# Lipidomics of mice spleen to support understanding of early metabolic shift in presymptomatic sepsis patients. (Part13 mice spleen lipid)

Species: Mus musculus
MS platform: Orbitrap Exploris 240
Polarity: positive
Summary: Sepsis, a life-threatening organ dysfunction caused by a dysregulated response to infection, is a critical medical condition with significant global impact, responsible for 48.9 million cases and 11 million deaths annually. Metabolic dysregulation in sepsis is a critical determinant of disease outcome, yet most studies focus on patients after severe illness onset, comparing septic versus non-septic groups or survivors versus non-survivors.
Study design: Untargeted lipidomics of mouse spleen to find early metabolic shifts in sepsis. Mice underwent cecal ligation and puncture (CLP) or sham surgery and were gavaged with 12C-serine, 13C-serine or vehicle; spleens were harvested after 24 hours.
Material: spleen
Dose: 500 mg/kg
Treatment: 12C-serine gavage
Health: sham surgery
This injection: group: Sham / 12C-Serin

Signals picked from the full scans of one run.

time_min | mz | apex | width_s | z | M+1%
10.51 | 746.559 | 4.9e5 | 12 | - | -
10.51 | 429.089 | 4.9e5 | 10 | - | -
10.51 | 249.576 | 4.7e5 | 10 | - | -
10.51 | 726.541 | 4.7e5 | 5 | - | -
10.51 | 308.026 | 4.4e5 | 14 | - | -
10.51 | 249.826 | 4.0e5 | 9 | - | -
10.51 | 753.563 | 3.4e5 | 18 | - | -
10.51 | 249.819 | 2.9e5 | 8 | - | -
10.51 | 281.051 | 2.6e5 | 7 | - | -
10.51 | 250.068 | 2.4e5 | 5 | - | -
10.52 | 1020.220 | 2.1e6 | 10 | - | -
10.52 | 359.028 | 1.3e6 | 10 | 1 | 32
10.52 | 1012.303 | 6.2e5 | 6 | - | -
10.52 | 225.043 | 5.1e5 | 12 | - | -
10.52 | 750.592 | 4.0e5 | 13 | - | -
10.52 | 745.261 | 3.3e5 | 8 | - | -
10.52 | 250.075 | 3.2e5 | 11 | - | -
10.52 | 848.616 | 2.7e5 | 8 | - | -
10.53 | 999.426 | 1.6e6 | 10 | 1 | 92
10.53 | 999.180 | 1.4e6 | 10 | 1 | 89
10.53 | 963.250 | 1.2e6 | 7 | - | -
10.53 | 355.070 | 1.2e6 | 10 | 1 | 26
10.53 | 1025.299 | 1.2e6 | 10 | - | -
10.53 | 778.588 | 9.1e5 | 8 | - | -
10.53 | 627.534 | 4.7e5 | 9 | - | -
10.53 | 770.605 | 4.2e5 | 12 | - | -
10.54 | 999.153 | 1.7e6 | 11 | - | -
10.54 | 203.086 | 1.4e6 | 11 | - | -
10.54 | 841.644 | 9.7e5 | 8 | - | -
10.54 | 268.978 | 7.6e5 | 10 | - | -
10.54 | 966.248 | 7.2e5 | 8 | - | -
10.54 | 1013.304 | 6.8e5 | 6 | 1 | 102
10.54 | 813.522 | 4.8e5 | 8 | - | -
10.54 | 780.570 | 4.5e5 | 8 | - | -
10.54 | 282.905 | 3.2e5 | 34 | - | -
10.55 | 1019.217 | 1.8e6 | 10 | - | -
10.55 | 998.398 | 1.3e6 | 8 | - | -
10.55 | 1039.315 | 1.3e6 | 14 | - | -
10.55 | 848.506 | 9.3e5 | 8 | 1 | 43
10.55 | 1023.215 | 8.9e5 | 10 | 1 | 45
10.55 | 1431.003 | 8.4e5 | 7 | - | -
10.55 | 737.478 | 5.4e5 | 8 | - | -
10.55 | 792.605 | 5.2e5 | 5 | 1 | 74
10.55 | 1045.327 | 5.2e5 | 4 | - | -
10.55 | 748.544 | 5.0e5 | 14 | 1 | 60
10.55 | 1427.020 | 4.7e5 | 7 | - | -
10.55 | 227.449 | 4.3e5 | 12 | - | -
10.55 | 760.237 | 4.3e5 | 15 | - | -
10.55 | 371.241 | 3.4e5 | 8 | - | -
10.55 | 249.569 | 3.2e5 | 10 | - | -
10.56 | 1373.968 | 7.1e5 | 7 | - | -
10.56 | 851.522 | 4.9e5 | 8 | - | -
10.56 | 734.530 | 4.3e5 | 3 | - | -
10.57 | 297.083 | 2.5e5 | 7 | - | -
10.58 | 721.507 | 1.9e6 | 10 | - | -
10.58 | 736.474 | 1.3e6 | 8 | - | -
10.58 | 1363.855 | 1.2e6 | 7 | 1 | 112
10.58 | 371.101 | 5.3e5 | 27 | - | -
10.58 | 616.465 | 2.8e5 | 7 | - | -
10.59 | 779.594 | 5.8e5 | 7 | - | -
10.59 | 1413.004 | 5.6e5 | 5 | 1 | 102
10.59 | 1428.024 | 4.6e5 | 4 | - | -
10.59 | 223.064 | 2.8e5 | 7 | - | -
10.61 | 1048.202 | 4.3e5 | 7 | - | -
10.62 | 816.550 | 4.0e5 | 9 | 1 | 62
10.63 | 283.175 | 2.6e5 | 63 | - | -
10.63 | 924.270 | 2.2e5 | 19 | - | -
10.63 | 521.327 | 1.8e5 | 9 | - | -
10.65 | 220.935 | 2.0e5 | 3 | - | -
10.66 | 798.630 | 7.1e5 | 14 | - | -
10.66 | 821.626 | 4.8e5 | 13 | - | -
10.67 | 781.582 | 1.9e5 | 4 | - | -
10.67 | 776.560 | 1.8e5 | 4 | - | -
10.68 | 782.570 | 2.4e5 | 6 | - | -
10.69 | 537.535 | 2.2e5 | 12 | - | -
10.69 | 824.611 | 1.8e5 | 10 | - | -
10.69 | 758.570 | 1.8e5 | 7 | - | -
10.69 | 777.565 | 1.7e5 | 7 | - | -
10.71 | 820.622 | 8.8e5 | 14 | - | -
10.71 | 1042.304 | 3.1e5 | 7 | - | -
10.71 | 990.233 | 2.1e5 | 10 | - | -
10.72 | 1012.263 | 6.9e5 | 7 | 1 | 85
10.74 | 540.535 | 4.7e5 | 9 | 1 | 37
10.75 | 744.591 | 4.2e5 | 14 | 1 | 46
10.77 | 379.014 | 3.4e5 | 3 | - | -
10.78 | 790.613 | 1.9e5 | 14 | 1 | 58
10.86 | 774.601 | 1.4e6 | 23 | - | -
10.89 | 855.150 | 2.0e5 | 9 | 1 | 78
10.90 | 634.541 | 2.8e5 | 9 | - | -
10.92 | 775.604 | 6.4e5 | 25 | - | -
10.92 | 862.252 | 4.9e5 | 9 | 1 | 84
10.93 | 742.572 | 7.0e5 | 15 | 1 | 42
10.94 | 1106.170 | 2.2e5 | 12 | 1 | 54
10.94 | 639.496 | 2.1e5 | 9 | 1 | 41
10.94 | 655.470 | 2.0e5 | 9 | 1 | 35
10.94 | 839.217 | 1.8e5 | 9 | 1 | 49
10.94 | 817.194 | 1.8e5 | 9 | 1 | 81
10.94 | 910.216 | 1.8e5 | 9 | 1 | 72
10.95 | 766.536 | 5.8e5 | 11 | - | -
10.95 | 782.570 | 5.6e5 | 3 | 1 | 53
10.95 | 759.571 | 2.6e5 | 3 | - | -
10.95 | 776.607 | 1.8e5 | 21 | - | -
10.96 | 836.617 | 6.9e5 | 13 | 1 | 49
10.97 | 794.608 | 5.0e5 | 12 | 1 | 60
10.98 | 834.599 | 3.0e5 | 11 | 1 | 54
10.98 | 767.538 | 2.6e5 | 10 | - | -
10.98 | 1105.172 | 1.7e5 | 16 | - | -
11.00 | 771.571 | 2.8e5 | 16 | - | -
11.02 | 825.650 | 1.9e5 | 11 | 1 | 44
11.03 | 790.507 | 2.3e5 | 10 | 1 | 50
11.04 | 774.541 | 6.8e5 | 11 | 1 | 52
11.04 | 371.241 | 3.6e5 | 16 | 1 | 20
11.04 | 798.541 | 3.5e5 | 13 | 1 | 59
11.04 | 878.246 | 3.3e5 | 10 | 1 | 84
11.04 | 796.524 | 2.1e5 | 13 | 1 | 50
11.04 | 858.493 | 1.7e5 | 11 | 1 | 45
11.05 | 755.570 | 3.0e5 | 11 | - | -
11.06 | 236.168 | 1.8e5 | 21 | - | -
11.07 | 784.562 | 2.2e5 | 11 | - | -
11.08 | 800.617 | 2.5e5 | 26 | 1 | 54
11.09 | 768.588 | 1.1e6 | 13 | 1 | 52
11.10 | 670.188 | 1.7e6 | 10 | 1 | 63
11.12 | 774.253 | 3.5e5 | 9 | 1 | 75
11.12 | 830.559 | 2.1e5 | 15 | 1 | 49
11.14 | 970.205 | 5.0e5 | 10 | 1 | 62
11.17 | 802.575 | 1.9e5 | 11 | - | -
11.17 | 1086.249 | 1.7e5 | 24 | - | -
11.18 | 968.205 | 5.6e5 | 11 | 1 | 97
11.20 | 1044.204 | 1.9e6 | 25 | 1 | 98
11.20 | 1100.266 | 6.1e5 | 22 | 1 | 103
11.22 | 1072.234 | 4.3e5 | 24 | 1 | 105
11.25 | 838.632 | 1.7e6 | 21 | 1 | 57
11.25 | 778.573 | 1.5e6 | 27 | 1 | 50
11.25 | 806.569 | 1.9e5 | 12 | - | -
11.26 | 824.616 | 9.7e5 | 12 | 1 | 57
11.41 | 855.150 | 5.4e5 | 10 | 1 | 69
11.42 | 676.528 | 2.6e5 | 11 | 1 | 40
11.43 | 817.193 | 3.4e5 | 11 | 1 | 74
11.45 | 712.289 | 9.2e5 | 9 | 1 | 64
11.46 | 862.251 | 7.4e5 | 10 | 1 | 81
11.46 | 876.267 | 1.8e5 | 11 | - | -
11.49 | 914.663 | 1.8e5 | 13 | - | -
11.51 | 773.625 | 8.6e5 | 19 | - | -
11.51 | 1060.255 | 1.7e5 | 12 | 1 | 62
11.54 | 754.575 | 1.6e6 | 13 | 1 | 47
11.55 | 772.622 | 1.7e6 | 19 | - | -
11.55 | 864.648 | 3.8e5 | 17 | 1 | 50
11.55 | 774.631 | 2.2e5 | 19 | - | -
11.56 | 379.014 | 3.0e5 | 5 | - | -
11.63 | 984.237 | 5.4e5 | 14 | 1 | 94
11.66 | 822.637 | 7.1e5 | 16 | 1 | 54
11.66 | 774.253 | 2.7e5 | 19 | 1 | 78
11.70 | 665.461 | 2.0e5 | 13 | 1 | 25
11.73 | 663.454 | 1.9e6 | 12 | 1 | 46
11.73 | 800.616 | 6.3e5 | 14 | 1 | 48
11.73 | 722.529 | 5.6e5 | 17 | 1 | 53
11.73 | 1100.266 | 4.3e5 | 18 | 1 | 100
11.73 | 766.612 | 2.4e5 | 16 | 1 | 55
11.74 | 762.601 | 2.7e5 | 13 | 1 | 49
11.75 | 708.512 | 1.3e6 | 10 | 1 | 47
11.75 | 1073.235 | 3.4e5 | 15 | 1 | 85
11.75 | 1072.234 | 3.1e5 | 16 | - | -
11.76 | 794.569 | 1.0e6 | 12 | 1 | 51
11.76 | 780.590 | 7.0e5 | 16 | 1 | 51
11.81 | 1044.204 | 1.3e6 | 18 | 1 | 93
11.94 | 796.524 | 2.6e5 | 12 | 1 | 46
11.95 | 774.540 | 7.8e5 | 12 | 1 | 54
11.95 | 858.493 | 2.0e5 | 12 | 1 | 47
11.96 | 790.508 | 2.5e5 | 12 | 1 | 51
11.96 | 812.617 | 2.3e5 | 16 | 1 | 56
12.03 | 788.269 | 3.9e5 | 11 | 1 | 71
12.06 | 785.653 | 1.1e6 | 13 | 1 | 51
12.06 | 864.648 | 2.8e5 | 15 | - | -
12.06 | 790.268 | 2.4e5 | 11 | 1 | 56
12.07 | 773.625 | 5.7e5 | 16 | 1 | 27
12.07 | 1042.298 | 3.7e5 | 13 | - | -
12.07 | 848.654 | 3.1e5 | 15 | 1 | 55
12.07 | 729.562 | 1.7e5 | 24 | - | -
12.10 | 1029.282 | 2.1e5 | 11 | - | -
12.11 | 778.575 | 1.8e6 | 14 | 1 | 51
12.11 | 704.559 | 6.2e5 | 15 | 1 | 48
12.11 | 782.570 | 4.5e5 | 13 | 1 | 52
12.12 | 1040.299 | 4.0e5 | 13 | 1 | 102
12.12 | 1026.281 | 3.8e5 | 10 | 1 | 90
12.12 | 1006.167 | 2.9e5 | 11 | - | -
12.12 | 1043.298 | 2.3e5 | 13 | - | -
12.14 | 1013.269 | 1.2e6 | 11 | 1 | 86
12.14 | 1012.268 | 1.1e6 | 11 | - | -
12.14 | 784.582 | 5.2e5 | 14 | 1 | 45
12.14 | 728.559 | 3.8e5 | 25 | - | -
12.14 | 800.556 | 1.8e5 | 12 | - | -
12.15 | 1005.167 | 3.4e5 | 11 | - | -
12.15 | 1028.282 | 3.1e5 | 11 | - | -
12.15 | 1007.165 | 2.5e5 | 11 | 1 | 67
12.17 | 908.239 | 1.1e6 | 11 | 1 | 84
12.23 | 1045.204 | 1.4e6 | 13 | 1 | 98
12.23 | 1072.234 | 3.1e5 | 13 | 1 | 87
12.24 | 1100.267 | 6.0e5 | 13 | 1 | 92
12.24 | 1103.265 | 3.6e5 | 13 | - | -
12.26 | 1044.204 | 1.5e6 | 13 | - | -
